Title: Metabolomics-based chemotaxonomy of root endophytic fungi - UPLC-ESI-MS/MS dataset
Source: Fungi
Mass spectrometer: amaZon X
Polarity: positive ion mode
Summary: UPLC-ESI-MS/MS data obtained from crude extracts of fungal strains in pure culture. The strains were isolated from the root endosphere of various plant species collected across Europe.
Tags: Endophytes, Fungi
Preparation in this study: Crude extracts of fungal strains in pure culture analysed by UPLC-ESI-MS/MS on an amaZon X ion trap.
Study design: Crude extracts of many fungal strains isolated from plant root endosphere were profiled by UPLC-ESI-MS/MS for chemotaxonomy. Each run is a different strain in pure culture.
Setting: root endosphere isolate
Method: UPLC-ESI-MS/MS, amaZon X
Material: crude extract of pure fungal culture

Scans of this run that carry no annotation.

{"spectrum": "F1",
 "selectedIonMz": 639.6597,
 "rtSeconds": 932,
 "mz": [623.8092,623.5280,623.2857,606.2090,571.3344,568.4389,558.0637,556.1790,554.2247,554.0540,553.1137,540.3658,534.1467,514.1204,513.1832,480.8969,458.1886,457.1900,432.9598,409.9285,393.0094,391.1145,377.1468,375.0096,360.8037,344.9595,312.2087,304.9906,284.1599,283.2775,282.9649,281.1159,272.8342,270.9532,268.1787,255.0532],
 "intensity": [4,5,5,5,6,9,5,4,7,5,16,4,4,11,11,4,28,100,4,6,8,9,3,5,9,7,11,7,4,4,5,4,6,8,5,4]}

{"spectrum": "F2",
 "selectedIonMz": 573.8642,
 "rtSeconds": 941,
 "mz": [572.1152,567.9285,556.5884,554.6758,554.2755,546.2092,495.2715,494.3031,493.5428,493.1031,485.1676,474.0872,469.1779,467.1779,455.0537,430.0844,418.2095,413.4711,413.0798,400.1465,393.0657,392.8655,378.0529,374.9044,361.2095,359.9638,358.8965,349.8658,325.8657,307.0220,294.0844,291.0847,271.0214,221.0216,167.0847,160.9903],
 "intensity": [8,7,7,20,10,11,6,11,28,27,37,17,13,8,11,9,9,13,100,8,11,19,10,13,17,16,17,16,9,8,17,29,13,7,9,11]}

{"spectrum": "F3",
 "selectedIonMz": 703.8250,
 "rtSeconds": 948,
 "mz": [702.3107,701.4763,687.2728,686.1163,685.3925,684.2350,683.3968,635.4597,634.4592,625.3651,623.1811,622.3666,621.3868,616.2717,604.3655,601.2920,591.2098,572.3967,570.2801,569.2458,547.5842,533.1393,527.2157,525.3025,517.0847,504.0687,435.0274,419.9221,418.9792,418.2106,398.0231,347.0809,333.1157,284.9397,262.9610,256.9583],
 "intensity": [9,4,4,3,17,6,4,6,6,4,3,6,20,4,3,6,3,5,25,100,4,4,3,3,5,4,3,24,90,4,3,3,4,12,26,8]}

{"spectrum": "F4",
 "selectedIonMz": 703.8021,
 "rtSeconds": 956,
 "mz": [685.6538,685.4245,671.3992,668.4294,661.4594,660.4490,658.3340,657.2720,651.7088,624.0690,622.1479,621.2786,621.0294,603.4907,600.0535,588.4978,588.2090,576.9607,576.0228,570.2369,569.4069,569.1333,563.3975,560.1264,522.4990,504.1717,501.0533,473.1160,448.1467,420.0123,416.9276,399.0529,395.1779,349.0528,319.0528,316.0470],
 "intensity": [29,20,34,43,18,40,43,59,20,23,27,30,30,21,30,31,15,36,25,66,33,100,29,32,26,54,49,17,47,33,16,40,29,17,21,22]}

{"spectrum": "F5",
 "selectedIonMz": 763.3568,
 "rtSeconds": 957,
 "mz": [761.6461,759.5567,758.4251,757.8369,757.4001,743.6202,733.5222,731.4908,684.1220,683.3505,682.4106,681.8164,681.3752,679.1950,671.5142,664.2872,644.4210,602.1158,562.2694,561.2538,543.3130,505.2061,501.2624,500.3834,500.2180,499.2636,498.2225,490.1156,483.2690,482.2151,481.2208,480.2593,479.0553,414.1695,235.9927,218.0218],
 "intensity": [5,7,4,3,4,4,4,3,4,24,100,6,92,3,5,6,4,3,3,3,4,3,8,5,20,10,31,3,18,59,10,46,3,2,11,4]}

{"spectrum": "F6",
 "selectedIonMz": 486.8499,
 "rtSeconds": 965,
 "mz": [485.2297,469.0512,442.9281,441.8658,441.2792,441.0559,440.2075,428.1157,427.0847,426.2408,414.9576,373.2095,369.1156,360.2084,329.0532,314.9864,304.9211,253.9277,244.0529,229.8969,228.9160,203.9907,200.2099,187.1778],
 "intensity": [100,5,5,11,8,11,3,11,5,14,4,6,7,4,5,26,8,3,15,6,18,30,15,7]}

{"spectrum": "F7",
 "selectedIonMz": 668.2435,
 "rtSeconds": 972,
 "mz": [589.2988,588.3090,587.3255,586.3682],
 "intensity": [3,20,100,75]}

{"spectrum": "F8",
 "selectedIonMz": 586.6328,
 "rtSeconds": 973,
 "mz": [532.2258,531.2397,530.2441,476.1523,475.1539,474.1525],
 "intensity": [3,27,100,4,28,65]}

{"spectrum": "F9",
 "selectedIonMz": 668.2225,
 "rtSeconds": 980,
 "mz": [666.5323,648.2908,623.1763,622.2721,599.3835,597.2471,589.3328,588.4156,587.3501,586.3307,585.0248,581.1340,577.1184,553.0531,525.2786,405.9594,393.9279,391.8043,293.1786,291.0217,270.1144],
 "intensity": [6,5,7,3,3,2,3,29,100,35,2,4,3,2,4,3,2,3,3,2,3]}

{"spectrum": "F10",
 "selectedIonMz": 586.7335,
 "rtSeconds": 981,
 "mz": [568.4218,568.0991,549.3666,540.2092,532.2562,531.6103,531.1953,530.2549,529.7715,511.1169,486.3654,476.1247,475.0899,474.1386,455.0116,334.9933,281.0846,220.9905,177.8039],
 "intensity": [4,5,2,4,4,2,28,100,3,2,4,5,27,74,4,5,4,2,2]}

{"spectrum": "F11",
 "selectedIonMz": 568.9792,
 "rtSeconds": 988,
 "mz": [567.1543,553.3217,552.3629,551.2952,550.3392,541.2720,525.1469,524.2572,522.8655,513.2899,488.0531,487.0537,483.2724,446.3030,443.1195,440.2092,409.1415,407.1788,390.8342,382.8029,371.0646,362.1780,354.1930,327.0004,314.3033,313.1157,311.2125,311.0471,301.9625,300.8075,286.8037,283.0225,264.8169,264.1468,240.2093,227.0220],
 "intensity": [15,41,20,43,16,25,12,16,10,14,13,13,13,18,19,18,16,10,13,17,100,14,30,15,12,11,15,27,19,15,31,34,11,11,12,20]}

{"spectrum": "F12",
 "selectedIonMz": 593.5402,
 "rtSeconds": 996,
 "mz": [591.3997,577.5568,576.2719,574.6372,574.3724,558.3030,557.4904,551.2404,549.2404,548.1469,547.1173,512.3656,511.0756,509.0973,468.9151,459.0841,444.0219,441.2093,421.1157,396.0359,384.1160,374.9926,371.0225,355.4282,339.0570,337.0700,336.1160,330.9866,322.0224,312.0972,311.3036,308.2407,304.2949,243.1109,224.0216,211.8659],
 "intensity": [25,12,17,19,43,20,14,21,36,18,16,13,47,100,16,25,22,38,13,30,17,19,14,28,70,61,67,23,14,20,25,22,18,14,20,13]}
